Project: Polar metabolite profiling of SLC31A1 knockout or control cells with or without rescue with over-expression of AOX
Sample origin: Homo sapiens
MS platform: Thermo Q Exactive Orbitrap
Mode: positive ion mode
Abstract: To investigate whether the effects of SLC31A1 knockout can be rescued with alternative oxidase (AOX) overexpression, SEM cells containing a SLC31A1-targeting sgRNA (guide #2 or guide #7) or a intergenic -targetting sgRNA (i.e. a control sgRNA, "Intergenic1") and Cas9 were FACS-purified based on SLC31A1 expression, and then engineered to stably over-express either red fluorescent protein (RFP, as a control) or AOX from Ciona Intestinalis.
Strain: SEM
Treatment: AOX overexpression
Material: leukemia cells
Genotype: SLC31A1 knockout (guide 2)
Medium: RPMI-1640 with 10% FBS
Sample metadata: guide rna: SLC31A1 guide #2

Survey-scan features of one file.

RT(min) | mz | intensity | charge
4.00 | 122.060 | 3.3e4 | -
4.03 | 214.118 | 8.5e4 | -
4.03 | 168.089 | 7.8e4 | -
4.03 | 449.979 | 5.7e4 | -
4.03 | 254.113 | 5.4e4 | -
4.03 | 830.902 | 5.2e4 | -
4.03 | 245.077 | 4.8e4 | -
4.03 | 255.145 | 3.9e4 | -
4.05 | 869.937 | 1.2e5 | 1
4.05 | 420.955 | 4.0e4 | -
4.05 | 213.082 | 3.8e4 | -
4.10 | 413.993 | 4.2e5 | -
4.10 | 89.995 | 2.1e5 | -
4.10 | 810.002 | 1.6e5 | -
4.10 | 413.780 | 9.8e4 | -
4.10 | 347.107 | 7.3e4 | -
4.10 | 147.055 | 5.8e4 | -
4.10 | 215.074 | 5.7e4 | -
4.10 | 724.522 | 5.0e4 | -
4.10 | 445.726 | 4.9e4 | -
4.10 | 341.116 | 4.8e4 | -
4.10 | 770.557 | 4.2e4 | -
4.10 | 290.268 | 3.4e4 | -
4.12 | 210.043 | 1.4e5 | -
4.12 | 365.089 | 9.2e4 | -
4.12 | 306.081 | 6.5e4 | -
4.12 | 151.050 | 5.5e4 | -
4.12 | 126.074 | 5.5e4 | -
4.12 | 368.108 | 4.6e4 | -
4.12 | 299.123 | 3.3e4 | -
4.15 | 205.064 | 1.5e5 | -
4.15 | 137.065 | 7.9e4 | -
4.15 | 252.098 | 6.4e4 | -
4.15 | 168.104 | 6.2e4 | -
4.15 | 256.082 | 4.2e4 | -
4.15 | 131.034 | 3.6e4 | -
4.17 | 128.034 | 8.4e4 | -
4.17 | 278.086 | 7.9e4 | -
4.17 | 477.106 | 6.9e4 | -
4.17 | 217.070 | 5.0e4 | -
4.20 | 148.087 | 1.9e5 | -
4.20 | 286.092 | 1.5e5 | -
4.20 | 576.002 | 1.4e5 | 1
4.20 | 491.982 | 1.3e5 | -
4.20 | 262.201 | 5.8e4 | -
4.20 | 286.103 | 5.0e4 | -
4.20 | 403.003 | 5.0e4 | -
4.20 | 315.051 | 4.8e4 | -
4.20 | 809.582 | 4.4e4 | -
4.20 | 172.097 | 4.0e4 | -
4.20 | 256.129 | 3.5e4 | -
4.20 | 302.050 | 3.5e4 | -
4.20 | 193.134 | 3.4e4 | -
4.25 | 413.993 | 3.8e5 | -
4.25 | 298.102 | 1.3e5 | -
4.25 | 218.138 | 8.3e4 | -
4.25 | 274.092 | 6.2e4 | -
4.25 | 341.043 | 5.7e4 | -
4.25 | 246.097 | 4.9e4 | -
4.25 | 414.236 | 4.9e4 | -
4.25 | 339.128 | 3.6e4 | -
4.27 | 184.108 | 3.2e5 | 1
4.27 | 216.106 | 6.8e4 | -
4.27 | 115.069 | 4.3e4 | -
4.27 | 90.055 | 3.6e4 | -
4.29 | 108.044 | 3.5e4 | -
4.32 | 791.555 | 5.3e4 | -
4.32 | 199.108 | 4.1e4 | -
4.32 | 212.149 | 4.1e4 | -
4.32 | 371.313 | 3.6e4 | -
4.34 | 277.129 | 6.8e4 | -
4.34 | 413.959 | 5.7e4 | -
4.34 | 394.287 | 5.6e4 | -
4.34 | 127.050 | 4.1e4 | -
4.34 | 311.185 | 3.7e4 | -
4.37 | 164.118 | 7.5e4 | -
4.37 | 272.076 | 4.9e4 | -
4.37 | 347.079 | 4.5e4 | -
4.37 | 90.091 | 2.9e4 | -
4.39 | 158.117 | 1.3e5 | -
4.39 | 182.129 | 6.6e4 | -
4.39 | 753.553 | 5.3e4 | -
4.39 | 202.180 | 4.2e4 | -
4.39 | 763.591 | 3.6e4 | -
4.42 | 241.155 | 1.2e5 | -
4.42 | 290.094 | 3.8e4 | -
4.42 | 744.585 | 3.5e4 | -
4.42 | 785.581 | 3.0e4 | -
4.44 | 202.107 | 1.2e5 | -
4.44 | 836.604 | 4.6e4 | -
4.44 | 169.133 | 4.6e4 | -
4.44 | 813.613 | 4.3e4 | -
4.44 | 706.532 | 4.1e4 | -
4.44 | 147.055 | 3.6e4 | -
4.44 | 871.935 | 3.3e4 | -
4.47 | 192.087 | 1.7e5 | -
4.47 | 187.180 | 1.6e5 | -
4.47 | 809.893 | 5.8e4 | -
4.47 | 735.567 | 4.0e4 | -
4.47 | 229.154 | 3.8e4 | -
